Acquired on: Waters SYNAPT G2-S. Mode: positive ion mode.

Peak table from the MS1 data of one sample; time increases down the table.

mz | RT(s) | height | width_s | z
118.968 | 320 | 1.9e2 | 31 | -
138.979 | 320 | 1.6e2 | 20 | -
100.957 | 325 | 3.1e3 | 248 | -
126.972 | 325 | 1.2e3 | 214 | -
143.982 | 325 | 4.8e2 | 36 | -
188.938 | 325 | 3.5e2 | 48 | -
149.023 | 325 | 3.1e2 | 40 | -
140.961 | 325 | 2.9e2 | 61 | -
647.847 | 325 | 2.8e2 | 25 | -
145.106 | 325 | 2.7e2 | 23 | -
130.008 | 325 | 2.4e2 | 76 | -
280.096 | 325 | 2.3e2 | 23 | -
212.883 | 325 | 1.3e2 | 28 | -
291.863 | 329 | 5.4e2 | 53 | -
144.983 | 329 | 3.7e2 | 36 | -
104.955 | 329 | 2.6e2 | 64 | -
146.981 | 329 | 1.8e2 | 36 | -
218.928 | 333 | 1.9e3 | 209 | -
131.951 | 333 | 5.7e2 | 132 | -
158.962 | 337 | 1.1e3 | 229 | -
215.889 | 337 | 9.1e2 | 76 | -
142.967 | 337 | 7.5e2 | 209 | -
136.932 | 342 | 5.1e2 | 32 | -
220.112 | 342 | 5.1e2 | 141 | -
270.889 | 342 | 4.0e2 | 71 | -
331.208 | 345 | 2.1e3 | 17 | -
777.601 | 345 | 1.8e3 | 12 | -
648.003 | 345 | 1.7e3 | 17 | -
170.097 | 349 | 1.1e3 | 250 | -
715.140 | 357 | 1.3e3 | 20 | -
789.417 | 374 | 3.3e3 | 30 | -
813.314 | 387 | 2.9e3 | 35 | -
849.304 | 425 | 2.5e3 | 33 | -
213.146 | 430 | 3.1e3 | 21 | -
848.829 | 430 | 2.3e3 | 21 | -
836.810 | 434 | 1.8e3 | 29 | -
769.487 | 438 | 2.1e3 | 33 | -
137.988 | 438 | 1.4e3 | 33 | -
848.706 | 443 | 1.8e3 | 29 | -
755.120 | 443 | 1.6e3 | 50 | -
799.423 | 446 | 2.6e3 | 43 | -
848.623 | 446 | 2.2e3 | 38 | -
832.421 | 451 | 1.5e3 | 21 | -
413.265 | 463 | 2.0e3 | 62 | -
241.884 | 467 | 1.5e3 | 43 | -
217.105 | 472 | 1.5e3 | 50 | -
103.956 | 472 | 1.1e3 | 42 | -
605.894 | 476 | 2.9e3 | 26 | -
631.391 | 476 | 2.8e3 | 34 | -
799.395 | 476 | 1.9e3 | 42 | -
627.907 | 476 | 1.5e3 | 26 | -
847.771 | 476 | 1.5e3 | 50 | -
715.032 | 476 | 1.3e3 | 46 | -
143.981 | 476 | 1.1e3 | 38 | -
598.690 | 480 | 3.3e3 | 34 | -
725.947 | 480 | 3.0e3 | 24 | -
133.064 | 480 | 1.2e3 | 38 | -
217.885 | 484 | 1.6e3 | 46 | -
117.960 | 489 | 3.5e3 | 101 | -
721.463 | 489 | 3.2e3 | 25 | -
618.709 | 489 | 2.9e3 | 33 | -
599.364 | 489 | 2.6e3 | 29 | -
245.153 | 493 | 2.7e3 | 21 | -
771.466 | 493 | 2.6e3 | 30 | -
747.950 | 496 | 2.8e3 | 34 | -
815.495 | 496 | 2.3e3 | 26 | -
670.425 | 501 | 3.1e3 | 42 | -
669.402 | 505 | 3.5e3 | 51 | -
252.163 | 505 | 3.5e3 | 35 | -
274.176 | 505 | 3.1e3 | 33 | -
230.150 | 514 | 3.4e3 | 30 | -
310.205 | 519 | 3.6e3 | 18 | -
237.158 | 519 | 3.6e3 | 39 | -
215.890 | 519 | 3.6e3 | 92 | -
754.092 | 625 | 3.8e3 | 38 | -
693.280 | 625 | 3.7e3 | 62 | -
692.261 | 634 | 3.5e3 | 58 | -
816.520 | 639 | 3.8e3 | 38 | -
736.879 | 639 | 3.6e3 | 17 | -
736.807 | 639 | 3.5e3 | 29 | -
722.478 | 642 | 3.6e3 | 38 | -
728.271 | 651 | 3.8e3 | 22 | -
740.272 | 651 | 3.7e3 | 41 | -
643.405 | 651 | 3.6e3 | 24 | -
748.885 | 651 | 3.5e3 | 29 | -
660.411 | 651 | 3.3e3 | 54 | -
715.790 | 651 | 3.3e3 | 29 | -
806.517 | 651 | 3.1e3 | 46 | -
666.922 | 651 | 2.9e3 | 26 | -
802.520 | 655 | 3.4e3 | 50 | -
686.432 | 659 | 3.7e3 | 29 | -
707.294 | 659 | 3.5e3 | 29 | -
665.438 | 659 | 2.7e3 | 87 | -
722.266 | 659 | 2.4e3 | 29 | -
784.583 | 663 | 3.7e3 | 33 | -
711.463 | 663 | 3.5e3 | 49 | -
700.115 | 663 | 3.2e3 | 29 | -
678.932 | 663 | 2.8e3 | 29 | -
722.962 | 663 | 2.7e3 | 37 | -
749.478 | 668 | 3.5e3 | 50 | -
693.939 | 668 | 3.5e3 | 21 | -
668.433 | 668 | 3.4e3 | 21 | -
659.423 | 668 | 3.4e3 | 37 | -
789.500 | 668 | 3.4e3 | 62 | -
744.977 | 668 | 3.3e3 | 50 | 2
763.297 | 668 | 3.3e3 | 41 | -
700.950 | 668 | 3.2e3 | 24 | -
796.532 | 668 | 3.1e3 | 42 | -
809.529 | 668 | 3.0e3 | 62 | -
703.614 | 668 | 3.0e3 | 29 | -
669.263 | 668 | 2.9e3 | 45 | -
705.442 | 668 | 2.9e3 | 45 | -
751.682 | 668 | 2.8e3 | 45 | -
768.108 | 668 | 2.8e3 | 17 | -
686.273 | 668 | 2.8e3 | 34 | -
699.602 | 668 | 2.3e3 | 41 | -
735.799 | 668 | 2.0e3 | 37 | -
724.638 | 672 | 3.3e3 | 37 | -
692.785 | 672 | 3.0e3 | 41 | -
709.961 | 672 | 2.8e3 | 33 | -
667.439 | 672 | 2.8e3 | 46 | -
726.307 | 672 | 2.3e3 | 41 | -
696.452 | 675 | 3.7e3 | 58 | -
711.282 | 675 | 3.6e3 | 29 | -
706.470 | 675 | 3.5e3 | 78 | -
646.422 | 675 | 3.1e3 | 24 | -
655.413 | 675 | 3.0e3 | 49 | -
793.503 | 675 | 2.9e3 | 37 | -
734.275 | 675 | 2.8e3 | 29 | -
720.290 | 675 | 2.5e3 | 33 | -
722.630 | 675 | 2.3e3 | 46 | -
704.290 | 675 | 2.2e3 | 29 | -
721.454 | 680 | 3.8e3 | 41 | -
741.485 | 680 | 3.7e3 | 37 | -
775.495 | 680 | 3.5e3 | 41 | -
734.481 | 680 | 2.8e3 | 29 | -
717.132 | 680 | 2.5e3 | 21 | -
682.262 | 680 | 2.4e3 | 33 | -
658.418 | 680 | 2.4e3 | 17 | -
671.267 | 680 | 2.3e3 | 17 | -
743.980 | 680 | 2.0e3 | 25 | -
762.987 | 680 | 2.0e3 | 29 | -
792.117 | 680 | 1.8e3 | 22 | -
716.967 | 684 | 3.4e3 | 21 | -
797.511 | 684 | 2.9e3 | 58 | -
712.628 | 684 | 2.7e3 | 29 | -
782.491 | 684 | 2.6e3 | 42 | -
729.463 | 684 | 2.5e3 | 21 | -
701.296 | 684 | 2.4e3 | 29 | -
677.282 | 684 | 2.2e3 | 17 | -
677.115 | 684 | 2.0e3 | 24 | -
775.101 | 684 | 2.0e3 | 32 | -
732.297 | 684 | 2.0e3 | 29 | -
703.286 | 688 | 3.6e3 | 50 | -
664.435 | 688 | 2.6e3 | 25 | -
792.511 | 688 | 2.6e3 | 20 | -
723.300 | 688 | 2.6e3 | 34 | -
762.307 | 688 | 2.3e3 | 17 | -
689.778 | 688 | 2.1e3 | 29 | -
760.320 | 688 | 2.1e3 | 17 | -
821.530 | 688 | 1.7e3 | 37 | -
753.491 | 692 | 3.2e3 | 49 | -
694.458 | 692 | 2.9e3 | 33 | -
713.288 | 692 | 2.6e3 | 49 | -
723.482 | 692 | 2.3e3 | 86 | -
746.479 | 697 | 3.7e3 | 34 | -
756.492 | 697 | 3.2e3 | 49 | 1
762.503 | 697 | 3.2e3 | 49 | -
715.478 | 697 | 2.9e3 | 41 | -
750.986 | 697 | 2.1e3 | 37 | -
748.487 | 697 | 2.1e3 | 82 | -
698.777 | 697 | 2.0e3 | 20 | 2
787.496 | 697 | 1.9e3 | 32 | -
679.455 | 697 | 1.9e3 | 34 | -
770.998 | 697 | 1.7e3 | 41 | -
729.970 | 697 | 1.7e3 | 37 | -
682.424 | 697 | 1.5e3 | 17 | -
781.531 | 697 | 1.5e3 | 25 | -
712.463 | 700 | 3.6e3 | 12 | -
716.466 | 700 | 3.4e3 | 37 | 1
706.272 | 700 | 2.3e3 | 24 | -
669.440 | 700 | 2.3e3 | 49 | -
721.970 | 700 | 2.0e3 | 41 | -
711.642 | 700 | 1.8e3 | 29 | -
656.423 | 700 | 1.7e3 | 44 | -
815.529 | 700 | 1.7e3 | 37 | -
735.484 | 704 | 3.6e3 | 34 | -
716.272 | 704 | 2.0e3 | 25 | -
743.488 | 709 | 3.1e3 | 66 | 1
724.465 | 709 | 2.1e3 | 37 | -
703.970 | 709 | 1.3e3 | 25 | -
726.461 | 712 | 2.8e3 | 58 | -
746.491 | 712 | 2.2e3 | 42 | -
711.305 | 712 | 2.1e3 | 37 | -
728.320 | 712 | 2.0e3 | 58 | -
658.430 | 712 | 1.9e3 | 37 | -
714.797 | 712 | 1.9e3 | 49 | -
770.505 | 712 | 1.7e3 | 41 | -
735.984 | 712 | 1.4e3 | 29 | -
813.518 | 712 | 1.4e3 | 25 | -
777.503 | 717 | 3.1e3 | 41 | -
732.462 | 717 | 2.8e3 | 29 | -
700.455 | 717 | 2.8e3 | 54 | 2
680.445 | 717 | 2.5e3 | 53 | -
731.483 | 717 | 2.4e3 | 25 | -
706.297 | 717 | 2.1e3 | 54 | -
714.472 | 717 | 2.1e3 | 34 | -
753.476 | 717 | 1.9e3 | 86 | -
750.478 | 717 | 1.9e3 | 44 | -
683.771 | 717 | 1.9e3 | 20 | -
703.314 | 717 | 1.5e3 | 24 | -
754.504 | 717 | 1.4e3 | 29 | -
759.695 | 717 | 1.4e3 | 32 | -
728.478 | 721 | 2.5e3 | 29 | -
760.501 | 721 | 2.3e3 | 29 | -
689.462 | 721 | 1.8e3 | 49 | -
682.452 | 721 | 1.8e3 | 29 | -
694.440 | 721 | 1.7e3 | 46 | -
703.568 | 721 | 1.7e3 | 90 | -
716.964 | 721 | 1.6e3 | 24 | -
675.774 | 721 | 1.5e3 | 32 | -
814.532 | 721 | 1.3e3 | 29 | -
675.427 | 721 | 1.0e3 | 20 | -
768.501 | 726 | 2.8e3 | 45 | -
698.450 | 726 | 2.1e3 | 37 | -
762.488 | 726 | 2.0e3 | 32 | -
796.528 | 726 | 1.8e3 | 34 | -
720.478 | 726 | 1.6e3 | 29 | -
775.505 | 726 | 1.4e3 | 66 | -
710.473 | 726 | 1.4e3 | 74 | -
740.480 | 729 | 2.2e3 | 17 | -
713.473 | 729 | 2.2e3 | 46 | -
747.500 | 729 | 1.8e3 | 25 | -
713.645 | 729 | 1.7e3 | 37 | -
740.298 | 729 | 1.2e3 | 37 | -
785.516 | 733 | 1.9e3 | 98 | -
777.517 | 733 | 1.4e3 | 37 | -
755.993 | 733 | 1.0e3 | 32 | -
833.581 | 738 | 2.1e3 | 32 | -
683.455 | 738 | 1.9e3 | 42 | -
769.501 | 738 | 1.3e3 | 66 | -
834.539 | 738 | 1.2e3 | 37 | -
811.599 | 741 | 2.8e3 | 53 | -
742.483 | 746 | 2.2e3 | 32 | -
715.467 | 746 | 1.9e3 | 29 | -
703.447 | 746 | 1.4e3 | 25 | -
729.459 | 750 | 1.3e3 | 41 | -
752.476 | 750 | 1.3e3 | 32 | -
723.975 | 750 | 1.3e3 | 32 | -
789.507 | 750 | 1.2e3 | 20 | -
779.505 | 754 | 2.1e3 | 41 | -
765.495 | 754 | 2.0e3 | 42 | -
774.510 | 754 | 2.0e3 | 49 | -
767.499 | 754 | 1.9e3 | 45 | -
802.525 | 754 | 1.8e3 | 34 | -
770.507 | 754 | 1.7e3 | 24 | -
729.483 | 754 | 1.6e3 | 24 | -
754.487 | 754 | 1.4e3 | 34 | -
705.469 | 754 | 1.4e3 | 29 | -
783.498 | 754 | 1.3e3 | 20 | -
138.103 | 754 | 1.2e3 | 57 | -
711.304 | 754 | 1.0e3 | 25 | -
757.494 | 758 | 2.5e3 | 24 | -
750.491 | 758 | 1.9e3 | 64 | -
716.469 | 758 | 1.7e3 | 41 | -
750.095 | 758 | 1.5e3 | 25 | -
819.543 | 758 | 1.1e3 | 45 | -
365.135 | 758 | 1.1e3 | 57 | -
735.483 | 762 | 1.6e3 | 41 | -
123.092 | 762 | 1.6e3 | 98 | -
734.479 | 762 | 1.5e3 | 41 | -
705.446 | 762 | 1.3e3 | 45 | -
199.181 | 762 | 1.2e3 | 32 | -
226.952 | 762 | 1.1e3 | 34 | -
827.547 | 762 | 1.1e3 | 49 | -
762.498 | 766 | 1.8e3 | 37 | -
733.822 | 766 | 1.4e3 | 20 | -
709.303 | 766 | 1.3e3 | 37 | -
761.501 | 766 | 1.3e3 | 45 | -
696.451 | 766 | 1.2e3 | 25 | -
803.530 | 766 | 1.2e3 | 32 | -
711.799 | 766 | 9.1e2 | 22 | -
173.079 | 770 | 2.6e3 | 137 | -
741.491 | 770 | 1.5e3 | 41 | -
780.545 | 770 | 1.3e3 | 22 | -
662.436 | 770 | 1.2e3 | 41 | -
158.097 | 770 | 1.1e3 | 61 | -
139.123 | 770 | 8.6e2 | 37 | -
279.093 | 775 | 2.1e3 | 69 | -
726.474 | 775 | 1.5e3 | 54 | -
699.452 | 775 | 1.4e3 | 37 | -
791.503 | 775 | 1.3e3 | 34 | -
719.521 | 775 | 1.2e3 | 17 | -
174.128 | 775 | 1.0e3 | 53 | -
413.265 | 775 | 9.2e2 | 17 | -
139.989 | 775 | 8.6e2 | 37 | -
261.110 | 778 | 1.6e3 | 73 | -
179.064 | 778 | 1.5e3 | 78 | -
137.108 | 778 | 1.2e3 | 32 | -
724.490 | 778 | 1.1e3 | 36 | -
825.551 | 783 | 2.2e3 | 20 | -
171.149 | 783 | 1.8e3 | 98 | -
769.724 | 783 | 9.7e2 | 25 | -
150.103 | 783 | 7.6e2 | 34 | -
111.092 | 787 | 1.0e3 | 37 | -
273.167 | 795 | 1.4e3 | 90 | -
229.141 | 799 | 3.7e3 | 148 | -
217.105 | 799 | 3.6e3 | 137 | -
213.111 | 799 | 2.1e3 | 25 | -
194.118 | 804 | 3.2e3 | 34 | -
826.534 | 804 | 2.0e3 | 38 | -
784.727 | 807 | 3.7e3 | 34 | -
111.969 | 820 | 2.3e3 | 44 | -
127.980 | 820 | 8.9e2 | 17 | -
156.890 | 824 | 3.0e3 | 24 | -
197.916 | 824 | 2.2e3 | 20 | -
116.975 | 824 | 1.5e3 | 32 | -
225.912 | 824 | 1.1e3 | 17 | -
208.887 | 824 | 8.3e2 | 15 | -
154.991 | 824 | 7.8e2 | 25 | -
185.885 | 824 | 7.2e2 | 13 | -
165.983 | 824 | 4.0e2 | 21 | -
201.955 | 833 | 5.5e2 | 16 | -
144.993 | 833 | 4.6e2 | 20 | -
229.860 | 833 | 4.0e2 | 32 | -
131.974 | 833 | 3.3e2 | 53 | -
263.885 | 833 | 3.0e2 | 36 | -
110.978 | 833 | 2.6e2 | 20 | -
138.990 | 836 | 1.4e3 | 51 | -
217.860 | 836 | 1.1e3 | 48 | -
173.079 | 836 | 6.0e2 | 43 | -
196.887 | 836 | 5.3e2 | 36 | -
173.870 | 836 | 4.6e2 | 48 | -
219.862 | 836 | 4.4e2 | 20 | -
373.814 | 836 | 4.2e2 | 32 | -
158.003 | 836 | 4.1e2 | 51 | -
127.975 | 836 | 3.6e2 | 41 | -
342.185 | 836 | 2.2e2 | 36 | -
290.858 | 841 | 1.8e3 | 45 | -
172.977 | 841 | 1.4e3 | 56 | -
258.886 | 841 | 1.4e3 | 64 | -
102.014 | 841 | 1.3e3 | 65 | -
191.932 | 841 | 1.1e3 | 28 | -
242.891 | 841 | 7.1e2 | 36 | -
412.760 | 841 | 4.6e2 | 25 | -
104.958 | 841 | 3.9e2 | 15 | -
201.865 | 841 | 3.8e2 | 36 | -
287.923 | 841 | 3.1e2 | 23 | -
159.966 | 841 | 2.9e2 | 41 | -
176.934 | 841 | 2.7e2 | 23 | -
190.953 | 841 | 2.7e2 | 48 | -
135.993 | 844 | 1.1e3 | 60 | -
218.867 | 844 | 9.3e2 | 44 | -
209.945 | 844 | 8.9e2 | 43 | -
220.928 | 844 | 4.6e2 | 20 | -
234.944 | 844 | 4.5e2 | 56 | -
231.961 | 844 | 3.6e2 | 32 | -
196.410 | 844 | 3.3e2 | 40 | -
336.862 | 844 | 3.3e2 | 36 | -
308.844 | 844 | 2.8e2 | 28 | -
232.890 | 844 | 2.5e2 | 36 | -
244.899 | 844 | 2.4e2 | 28 | -
256.890 | 844 | 2.2e2 | 48 | -
361.823 | 844 | 2.1e2 | 20 | -
149.959 | 844 | 2.0e2 | 28 | -
295.837 | 848 | 8.4e2 | 44 | -
411.757 | 848 | 6.0e2 | 51 | -
291.857 | 848 | 5.9e2 | 28 | -
219.931 | 848 | 5.8e2 | 36 | -
308.867 | 848 | 5.7e2 | 36 | -
263.871 | 848 | 4.2e2 | 48 | -
112.979 | 848 | 4.0e2 | 36 | -
258.857 | 848 | 2.9e2 | 20 | -
210.408 | 848 | 2.8e2 | 28 | -
152.981 | 848 | 2.8e2 | 28 | -
174.878 | 848 | 2.6e2 | 35 | -
313.880 | 848 | 2.3e2 | 48 | -
411.243 | 848 | 1.9e2 | 36 | -
255.856 | 848 | 1.7e2 | 31 | -
177.901 | 852 | 6.6e2 | 44 | -
210.941 | 852 | 6.0e2 | 33 | -
229.885 | 852 | 2.9e2 | 16 | -
375.854 | 852 | 2.9e2 | 28 | -
260.863 | 852 | 2.6e2 | 31 | -
333.821 | 852 | 2.5e2 | 35 | -
168.926 | 856 | 5.0e2 | 48 | -
303.883 | 856 | 4.6e2 | 56 | -
408.789 | 856 | 3.3e2 | 28 | -
226.395 | 856 | 2.8e2 | 28 | -
370.815 | 861 | 5.4e2 | 31 | -
115.940 | 861 | 3.7e2 | 43 | -
333.827 | 861 | 2.9e2 | 48 | -
199.942 | 861 | 2.7e2 | 31 | -
165.912 | 861 | 2.5e2 | 28 | -
173.931 | 864 | 6.0e2 | 64 | -
210.931 | 864 | 3.5e2 | 48 | -
207.933 | 864 | 3.0e2 | 35 | -
369.834 | 864 | 2.7e2 | 40 | -
209.938 | 869 | 1.1e3 | 44 | -
385.834 | 869 | 4.5e2 | 28 | -
328.827 | 869 | 1.8e2 | 28 | -
339.833 | 872 | 3.2e2 | 43 | -
327.837 | 872 | 1.6e2 | 36 | -
297.875 | 876 | 2.3e2 | 20 | -
227.938 | 884 | 2.2e2 | 16 | -
